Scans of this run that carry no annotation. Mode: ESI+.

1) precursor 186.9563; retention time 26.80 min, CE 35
strong (>30%): 115.0087 145.9298
medium (5-30%): 97.0489 125.1142 129.1017 142.9588 163.9983

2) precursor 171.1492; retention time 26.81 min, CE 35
strong (>30%): 129.9898 153.0725
medium (5-30%): 113.1054 143.1443 159.0703 161.8453
weak (<5%): 127.0924

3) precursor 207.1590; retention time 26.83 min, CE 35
strong (>30%): 133.1255 145.1592 151.0726
medium (5-30%): 89.0878

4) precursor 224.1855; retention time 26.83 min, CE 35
strong (>30%): 207.0860
medium (5-30%): 183.0640 208.0726

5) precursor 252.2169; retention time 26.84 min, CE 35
strong (>30%): 207.1368
weak (<5%): 233.9794

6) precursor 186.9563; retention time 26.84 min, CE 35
strong (>30%): 145.9713
medium (5-30%): 97.0311 114.9983 124.9951 129.0311 143.0166 163.9311

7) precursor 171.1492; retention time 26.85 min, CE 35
strong (>30%): 89.1189
medium (5-30%): 72.0923
weak (<5%): 130.0818 153.1876

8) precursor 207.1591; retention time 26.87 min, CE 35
strong (>30%): 133.1203 145.0855 151.1502

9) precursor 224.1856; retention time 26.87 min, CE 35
strong (>30%): 207.1001
medium (5-30%): 208.2074

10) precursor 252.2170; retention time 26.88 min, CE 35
strong (>30%): 207.1107

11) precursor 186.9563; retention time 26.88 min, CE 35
strong (>30%): 145.9844
medium (5-30%): 97.0357 115.0298 125.0228 129.1406 142.9693 163.9890

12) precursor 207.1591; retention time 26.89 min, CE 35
strong (>30%): 133.1523 134.1688 146.1019 151.1577 152.1821 167.0812
medium (5-30%): 145.1399 185.0238 190.1347
weak (<5%): 180.1470

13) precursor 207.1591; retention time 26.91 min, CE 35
strong (>30%): 133.1502 145.0890 151.0870

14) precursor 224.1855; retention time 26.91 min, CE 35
strong (>30%): 207.1266
weak (<5%): 182.9435 208.0288

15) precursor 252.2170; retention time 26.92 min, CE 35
strong (>30%): 207.1003

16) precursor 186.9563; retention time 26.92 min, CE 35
strong (>30%): 146.0166
medium (5-30%): 97.0162 114.9742 124.9754 129.0039 142.9869 163.9253

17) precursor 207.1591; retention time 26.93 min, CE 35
strong (>30%): 89.1227 133.1135 146.1767 151.1792 152.1994
medium (5-30%): 145.1762 167.0203

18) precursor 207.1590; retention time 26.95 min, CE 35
strong (>30%): 133.1245 145.1616 151.0895

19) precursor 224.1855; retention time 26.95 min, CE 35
strong (>30%): 207.1114
medium (5-30%): 183.0302 208.0600

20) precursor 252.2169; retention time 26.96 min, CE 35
strong (>30%): 207.0995
medium (5-30%): 234.0517

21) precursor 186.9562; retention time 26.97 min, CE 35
strong (>30%): 145.9374
medium (5-30%): 97.0389 115.0278 125.0253 128.9847 142.9274 163.9386

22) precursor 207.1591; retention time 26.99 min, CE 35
strong (>30%): 133.1043 145.1390 151.0876

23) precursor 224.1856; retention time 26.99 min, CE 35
strong (>30%): 207.0918
medium (5-30%): 183.0769 208.1648

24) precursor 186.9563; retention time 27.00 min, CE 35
strong (>30%): 145.9436
medium (5-30%): 97.0130 114.9522 125.0192 129.0663 142.9437 163.9052

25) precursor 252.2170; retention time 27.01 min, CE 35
strong (>30%): 207.0950
medium (5-30%): 210.9796 234.0871 235.9522

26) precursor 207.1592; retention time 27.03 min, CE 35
strong (>30%): 133.1586 145.1382 151.1391

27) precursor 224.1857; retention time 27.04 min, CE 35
strong (>30%): 207.0914
medium (5-30%): 183.0244 208.0734

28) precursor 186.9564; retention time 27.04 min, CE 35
strong (>30%): 145.9239
medium (5-30%): 97.0629 115.0220 125.0850 129.0747 142.8837 163.9679

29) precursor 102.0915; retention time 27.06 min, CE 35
strong (>30%): 60.1410 81.6601
medium (5-30%): 74.2517 89.8953 90.5076

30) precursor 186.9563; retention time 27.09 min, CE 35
strong (>30%): 145.9621
medium (5-30%): 97.0582 115.0344 124.9861 129.0889 143.0081 163.9737

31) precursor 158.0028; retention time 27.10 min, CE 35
strong (>30%): 117.0377
medium (5-30%): 107.0163

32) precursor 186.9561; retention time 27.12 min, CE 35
strong (>30%): 145.9537
medium (5-30%): 97.0708 114.9941 125.0242 129.0219 142.9935 163.9506

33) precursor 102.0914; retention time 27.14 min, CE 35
strong (>30%): 60.1573 81.6258
medium (5-30%): 74.2430 85.1366 90.5630

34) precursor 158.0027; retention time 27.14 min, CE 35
strong (>30%): 116.9916
medium (5-30%): 107.0993

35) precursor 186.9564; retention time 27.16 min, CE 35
strong (>30%): 115.0176 145.9662
medium (5-30%): 97.0465 124.9931 129.0509 143.0265 163.9375
weak (<5%): 142.1646 146.9697

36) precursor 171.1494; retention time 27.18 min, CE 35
strong (>30%): 130.1185 149.9457 153.1768
medium (5-30%): 90.0778 99.0532 101.1115 113.0064 125.1365 126.1337 135.1312 136.1350 143.1267 151.0396 155.9109 161.8577

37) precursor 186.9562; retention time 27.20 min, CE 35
strong (>30%): 145.9559
medium (5-30%): 97.0212 115.0533 124.9735 129.0403 142.9967 146.9843 163.8536

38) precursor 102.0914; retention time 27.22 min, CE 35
strong (>30%): 60.1460 81.6383 90.4299
medium (5-30%): 74.2436

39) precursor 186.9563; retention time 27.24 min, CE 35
strong (>30%): 145.9736
medium (5-30%): 97.0333 114.9979 124.9979 128.9426 143.0352 164.0455
weak (<5%): 146.9687

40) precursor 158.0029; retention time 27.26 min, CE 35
strong (>30%): 117.0312
medium (5-30%): 107.0454

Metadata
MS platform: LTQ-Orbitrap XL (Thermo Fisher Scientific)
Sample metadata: blank or medium control
Data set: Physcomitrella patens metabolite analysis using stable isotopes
